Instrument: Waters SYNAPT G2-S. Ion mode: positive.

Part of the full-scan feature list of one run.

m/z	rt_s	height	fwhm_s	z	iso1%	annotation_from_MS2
209.116	194	9.6e3	17	-	-
453.208	194	7.6e3	66	-	-
253.105	194	5.7e3	17	-	-
287.146	194	5.2e3	25	-	-
473.198	194	5.2e3	17	-	-
188.071	194	4.9e3	28	-	-
454.210	194	4.0e3	20	-	-
401.114	194	3.8e3	25	-	-
345.152	198	7.6e4	20	-	-
346.222	198	1.5e4	13	-	-
409.183	198	3.3e3	24	-	-
462.233	203	1.9e4	15	1	22
332.243	203	1.3e4	25	-	-
411.199	203	1.1e4	17	1	18
316.212	203	6.4e3	15	-	-
239.126	203	6.1e3	20	-	-
423.127	203	4.2e3	20	-	-
429.186	203	3.3e3	32	-	-
221.079	206	2.1e4	17	-	-
330.137	206	1.2e4	17	-	-
330.227	206	9.5e3	25	-	-
367.136	206	8.1e3	20	-	-
181.086	206	7.7e3	12	-	-
237.044	206	7.5e3	15	-	-
305.136	206	4.8e3	28	-	-
135.081	206	3.9e3	17	-	-
243.061	206	3.5e3	32	-	-
170.060	210	3.0e5	12	-	-
302.196	210	1.5e4	20	-	-
115.055	210	1.2e4	15	-	-
225.110	210	1.2e4	15	-	-
358.222	210	9.9e3	25	-	-
344.243	210	8.6e3	12	-	-
471.218	210	5.0e3	24	-	-
365.120	210	4.5e3	25	-	-
349.090	210	3.8e3	24	-	-
309.168	210	3.7e3	15	-	-
483.146	214	4.5e4	17	-	-
267.122	214	1.8e4	17	-	-
307.115	214	6.5e3	20	-	-
469.178	214	4.7e3	33	-	-
383.131	218	1.8e5	17	1	15
130.065	218	3.4e4	17	-	-	C9H8N+
207.100	218	1.5e4	17	-	-
387.162	218	5.3e3	20	-	-
167.107	218	4.1e3	17	-	-
121.101	218	3.6e3	17	-	-
131.049	223	1.2e5	17	-	-
449.141	223	7.3e4	17	-	-
118.065	223	7.4e3	17	-	-
497.125	223	6.0e3	17	-	-
233.117	223	5.7e3	17	-	-
193.121	223	4.5e3	17	-	-
113.986	223	3.9e3	12	-	-
425.178	226	2.1e4	20	1	21
481.131	226	8.2e3	17	1	26
425.142	226	6.8e3	17	-	-
191.143	226	4.4e3	24	-	-
269.136	226	3.8e3	28	-	-
173.133	226	3.7e3	25	-	-
251.126	231	7.4e3	24	-	-
185.115	231	6.9e3	15	-	-
358.223	231	4.2e3	15	-	-
407.132	231	3.9e3	20	1	27
399.162	235	7.7e3	17	-	-
351.141	235	3.9e3	25	-	-
274.201	238	2.9e4	37	-	-
451.194	238	6.8e3	15	-	-
509.162	243	2.7e4	25	1	24
265.105	243	1.1e4	20	1	12
197.081	243	1.0e4	25	-	-
397.146	243	6.4e3	24	-	-
473.199	243	5.2e3	17	-	-
139.007	243	4.4e3	25	-	-
281.099	243	3.7e3	15	-	-
409.146	246	5.1e3	20	-	-
185.117	246	3.7e3	33	-	-
413.141	246	3.5e3	20	-	-
369.152	251	2.3e6	17	1	15
293.147	251	9.7e5	13	1	12
731.278	251	2.9e5	20	1	30
271.165	251	2.9e5	13	-	-
715.312	251	2.2e5	20	-	-
311.149	251	1.5e5	17	1	15
130.050	251	5.5e4	13	-	-
135.117	251	3.7e4	17	-	-
265.143	251	3.7e4	22	1	15
125.096	251	3.0e4	13	-	-
193.120	251	3.0e4	17	-	-
129.066	251	2.7e4	13	-	-
153.128	251	2.3e4	22	-	-
107.086	251	2.3e4	17	-	-
247.133	251	1.9e4	17	-	-
283.154	251	1.5e4	25	-	-
275.127	251	1.4e4	17	-	-
272.073	251	1.2e4	24	-	-
329.159	251	9.4e3	20	-	-
231.138	251	6.5e3	17	-	-
118.065	251	6.3e3	17	-	-
257.117	251	6.3e3	20	-	-
249.148	251	6.3e3	24	-	-
229.122	251	5.4e3	17	-	-
105.070	251	4.9e3	17	-	-
199.021	251	4.6e3	17	-	-
123.081	251	4.4e3	24	-	-
219.138	251	4.4e3	29	-	-
141.018	251	3.9e3	25	-	-
163.112	251	3.9e3	17	-	-
201.128	251	3.7e3	29	-	-
223.133	251	3.7e3	24	-	-
263.067	251	3.6e3	25	2	23
209.116	251	3.4e3	17	-	-
429.172	255	2.7e5	25	1	16
286.201	255	2.3e4	20	1	16
315.129	255	1.9e4	13	-	-
253.142	255	1.2e4	25	1	12
265.123	255	9.2e3	13	-	-
149.133	255	6.4e3	17	-	-
355.172	255	6.3e3	29	-	-
469.203	255	5.9e3	20	-	-
451.155	255	5.5e3	20	-	-
449.141	255	5.4e3	20	-	-
195.138	255	3.8e3	20	-	-
280.088	255	3.5e3	13	-	-
223.073	260	6.5e3	20	-	-
333.131	260	4.4e3	36	-	-
453.209	260	3.4e3	44	-	-
193.062	263	3.9e4	12	2	20
385.122	263	3.6e4	29	-	-
293.138	263	2.5e4	12	-	-	C16H21O5+
328.212	263	2.1e4	12	1	21
391.134	263	2.0e4	12	1	17
184.057	263	1.7e4	12	-	-
400.082	263	8.4e3	12	-	-
445.147	263	7.0e3	29	1	12
281.078	263	5.4e3	33	-	-
401.088	263	4.5e3	20	-	-
172.976	263	4.5e3	17	-	-
301.163	263	4.0e3	20	-	-
403.090	263	3.7e3	37	-	-
310.086	263	3.5e3	15	-	-
431.123	267	6.9e3	24	-	-
269.136	267	6.8e3	12	-	-
379.100	267	3.4e3	24	-	-
330.228	271	1.7e5	13	-	-
235.133	271	3.3e3	24	-	-
411.162	275	5.8e3	16	-	-
195.912	275	3.3e3	101	-	-
137.988	275	3.2e3	170	-	-
413.142	280	5.4e3	13	-	-
457.204	280	4.1e3	28	-	-
121.065	283	6.7e3	20	-	-
452.191	283	5.9e3	15	-	-
307.115	283	3.3e3	17	-	-
286.202	288	3.3e6	12	1	14
227.128	288	1.1e5	12	-	-
303.087	288	8.4e4	12	1	15
501.100	288	4.0e4	12	1	20
249.110	288	1.5e4	15	-	-
203.107	288	6.3e3	15	-	-
125.096	288	4.2e3	20	-	-
385.146	288	3.9e3	23	1	19
325.068	291	8.1e3	20	-	-
177.055	291	3.5e3	25	-	-
267.121	295	6.5e4	15	1	12
449.178	295	3.4e4	12	-	-
283.086	295	7.4e3	20	-	-
233.076	295	6.4e3	25	-	-
209.117	295	5.7e3	12	-	-
330.228	300	4.3e4	15	-	-
235.169	300	3.5e3	16	-	-
407.166	300	3.3e3	20	-	-
363.104	303	7.4e3	25	-	-
268.911	303	3.3e3	105	-	-
463.157	311	3.6e5	16	1	19
151.076	311	6.8e4	20	-	-
479.123	311	4.1e4	33	-	-
240.065	311	2.7e4	16	-	-
247.133	311	2.1e4	16	-	-
265.143	311	1.6e4	28	-	-
485.139	311	1.0e4	16	-	-
123.081	311	6.0e3	20	-	-
229.123	311	5.7e3	23	-	-
175.076	311	3.8e3	33	-	-
203.106	311	3.7e3	20	-	-
497.141	316	2.7e4	15	1	25
281.118	316	9.0e3	20	-	-
299.128	316	6.5e3	20	-	-	C18H19O4+
170.060	320	1.1e5	16	1	11
115.055	320	5.0e3	16	-	-
409.146	320	3.9e3	45	-	-
286.201	323	1.0e5	12	1	14
308.185	323	6.1e3	25	-	-
407.168	323	5.3e3	15	-	-
227.128	323	4.0e3	12	-	-
371.167	328	6.3e4	16	1	15
328.212	328	1.5e4	20	-	-
295.154	328	5.7e3	25	-	-
313.165	328	3.8e3	13	-	-
190.934	328	3.7e3	93	-	-
195.136	328	3.5e3	16	-	-
277.143	328	3.5e3	16	-	-
113.964	331	3.6e3	199	-	-
130.050	336	3.9e3	17	-	-
200.129	340	1.2e4	17	-	-
307.116	344	3.9e4	20	-	-
267.122	344	3.4e4	12	-	-
369.152	344	9.7e3	15	1	21
452.192	344	6.8e3	15	-	-
274.144	344	5.9e3	24	-	-
237.185	344	5.5e3	20	-	-
276.160	344	5.5e3	25	-	-
165.055	344	4.4e3	20	-	-
288.217	348	6.8e4	12	-	-
298.202	348	2.2e4	17	-	-
341.121	348	1.3e4	20	-	-
501.230	348	1.1e4	24	-	-
437.214	348	5.2e3	24	-	-
229.144	348	4.1e3	17	-	-
372.238	348	3.8e3	20	1	22
565.261	351	1.3e5	16	1	26
330.228	351	7.5e4	12	-	-
469.204	351	7.5e4	16	-	-
331.229	351	5.0e4	24	1	19
313.217	351	4.4e4	25	-	-
295.206	351	3.7e4	29	-	-
507.258	351	1.3e4	20	1	30
463.157	351	1.0e4	20	1	26
389.230	351	1.0e4	29	-	-
293.173	351	9.1e3	16	-	-
269.136	351	8.6e3	16	-	-
283.206	351	8.3e3	37	-	-
431.185	351	7.7e3	29	-	-
581.228	351	7.0e3	25	-	-
349.237	351	6.2e3	49	-	-
235.170	351	5.9e3	32	-	-
587.244	351	5.2e3	29	-	-
467.188	351	5.2e3	74	-	-
147.117	351	3.7e3	16	-	-
356.243	351	3.3e3	25	-	-
454.207	356	1.3e5	17	-	-
253.144	356	7.4e4	17	-	-
314.223	356	7.2e4	29	-	-
275.126	356	1.8e4	17	-	-
165.091	356	1.5e4	24	-	-
435.162	356	7.2e3	17	-	-
247.133	356	6.7e3	17	-	-
180.102	356	6.4e3	24	-	-
151.112	356	6.3e3	17	-	-
203.107	356	5.8e3	21	-	-
201.128	356	5.0e3	17	-	-
456.226	356	4.4e3	20	-	-
310.202	360	2.7e6	17	1	16
251.128	360	6.3e4	17	1	14
273.110	360	1.9e4	29	-	-
332.183	360	1.7e4	25	-	-
385.146	360	8.6e3	29	1	18
131.086	360	6.9e3	29	-	-
249.112	360	5.1e3	17	-	-
455.223	360	4.8e3	33	-	-
427.158	360	3.9e3	21	-	-
300.217	365	1.3e6	13	1	15
464.191	365	7.7e5	17	1	21	C23H30NO9+
563.245	365	1.4e5	25	-	-
347.222	365	1.3e5	29	-	-
145.065	365	5.9e4	21	-	-
241.144	365	4.5e4	13	-	-
247.094	365	3.5e4	17	-	-
455.188	365	1.8e4	21	1	20
413.177	365	1.8e4	38	1	23
115.055	365	1.6e4	17	-	-
139.112	365	1.1e4	13	-	-
207.102	365	7.9e3	34	-	-
189.090	365	7.3e3	38	-	-
471.218	365	7.1e3	24	-	-
299.201	365	6.6e3	29	-	-
117.070	365	6.3e3	17	-	-
499.214	365	5.5e3	25	-	-
287.201	365	5.4e3	41	-	-
161.096	365	5.3e3	17	-	-
560.307	365	5.1e3	25	-	-
263.127	365	4.5e3	22	-	-
147.080	365	4.0e3	17	-	-
322.200	365	3.6e3	50	-	-
449.178	368	2.3e4	21	-	-
374.254	368	1.9e4	25	1	22
289.216	368	6.2e3	21	-	-
233.153	368	4.9e3	17	-	-
269.190	368	4.6e3	29	-	-
187.148	368	4.3e3	21	-	-
237.111	368	3.5e3	34	-	-
411.162	373	7.2e4	16	1	19
457.204	373	5.6e4	16	-	-
490.263	373	2.8e4	12	1	24
235.131	373	1.7e4	16	-	-
398.253	373	1.4e4	21	-	-
121.101	373	1.3e4	16	-	-
297.167	373	1.1e4	16	-	-
525.268	373	9.8e3	24	-	-
149.096	373	8.9e3	24	-	-
507.256	373	7.4e3	29	-	-
195.138	373	6.3e3	12	-	-
409.147	373	5.6e3	26	-	-
291.118	373	5.5e3	37	-	-
281.173	373	5.2e3	24	-	-
223.169	373	4.9e3	29	-	-
167.106	373	4.6e3	12	-	-
433.144	373	3.7e3	24	-	-
429.172	373	3.7e3	24	-	-
205.159	373	3.4e3	29	-	-
177.127	373	3.4e3	33	-	-
288.160	377	2.5e5	17	-	-	C17H22NO3+
505.240	377	7.3e4	17	1	27
358.258	377	6.9e4	21	1	19
486.173	377	5.7e4	29	-	-
365.121	377	4.9e4	17	1	17
310.141	377	3.7e4	16	1	17
477.172	377	2.8e4	25	-	-
271.206	377	2.2e4	17	1	20
465.247	377	2.2e4	21	-	-
253.195	377	1.6e4	17	1	21
493.167	377	1.1e4	12	-	-
165.091	377	1.1e4	21	-	-
531.204	377	9.3e3	17	-	-
245.154	377	4.9e3	26	-	-
402.282	377	4.6e3	33	-	-
229.143	377	4.0e3	24	-	-
301.141	377	3.8e3	33	-	-
321.168	377	3.4e3	38	-	-
412.284	381	2.3e4	21	-	-
430.294	381	1.8e4	21	-	-
274.144	381	1.7e4	21	-	-
296.126	381	1.0e4	21	-	-
354.227	381	6.8e3	25	-	-
383.168	381	5.9e3	16	-	-
327.144	381	5.5e3	12	-	-
279.157	381	4.1e3	58	-	-
335.147	381	3.6e3	33	-	-
221.116	381	3.4e3	21	-	-
319.152	381	3.3e3	41	-	-
367.136	385	1.8e5	17	1	13
344.243	385	5.6e4	17	-	-
199.021	385	4.2e4	17	-	-
400.269	385	3.0e4	13	-	-
453.172	385	2.2e4	17	1	25
293.136	385	1.1e4	17	-	-
237.148	385	1.0e4	17	1	15
355.136	385	9.0e3	21	-	-
503.224	385	8.2e3	21	1	25
181.086	385	7.8e3	16	-	-
191.105	385	7.8e3	33	-	-
389.119	385	7.2e3	25	-	-
172.976	385	6.4e3	25	-	-
123.117	385	5.6e3	21	-	-
314.174	385	4.5e3	63	-	-
463.193	385	4.3e3	21	-	-
232.997	385	4.0e3	62	-	-
119.086	385	3.9e3	58	-	-
451.158	385	3.9e3	17	-	-
135.081	385	3.8e3	21	-	-
425.178	385	3.3e3	38	-	-
231.142	389	1.5e5	17	-	-
153.128	389	7.6e4	17	-	-
291.120	389	4.4e4	13	-	-
135.117	389	4.3e4	17	-	-
453.208	389	2.3e4	17	-	-
331.226	389	1.9e4	29	-	-
547.249	389	1.7e4	17	-	-
435.198	389	1.5e4	17	1	25
237.185	389	1.1e4	24	-	-
295.151	389	7.6e3	21	1	11
107.086	389	7.3e3	17	-	-
360.273	389	6.8e3	33	-	-
549.265	389	6.3e3	17	-	-
201.164	389	6.0e3	17	-	-
529.261	389	5.7e3	21	-	-
481.204	389	4.9e3	33	-	-
448.305	389	4.7e3	17	-	-
109.101	389	4.5e3	22	-	-
233.117	389	4.0e3	42	-	-
427.193	389	3.9e3	38	-	-
143.087	389	3.5e3	24	-	-
411.235	389	3.4e3	29	-	-
300.157	394	4.8e4	29	-	-
353.157	394	1.4e4	29	-	-
217.032	394	7.1e3	17	-	-
437.177	394	5.8e3	38	1	23
263.163	394	3.3e3	54	-	-
314.233	397	1.6e6	17	1	16	C17H32NO4+
356.243	397	1.2e5	22	1	19
219.174	397	1.8e4	17	-	-
277.142	397	1.1e4	33	-	-
439.193	397	9.4e3	34	1	26
203.179	397	4.5e3	17	-	-
338.232	402	7.1e4	12	-	-
459.220	402	3.2e4	16	-	-
326.232	402	1.7e4	12	-	-
451.193	402	1.4e4	25	1	24
213.146	402	8.0e3	12	-	-
299.197	402	7.7e3	21	-	-
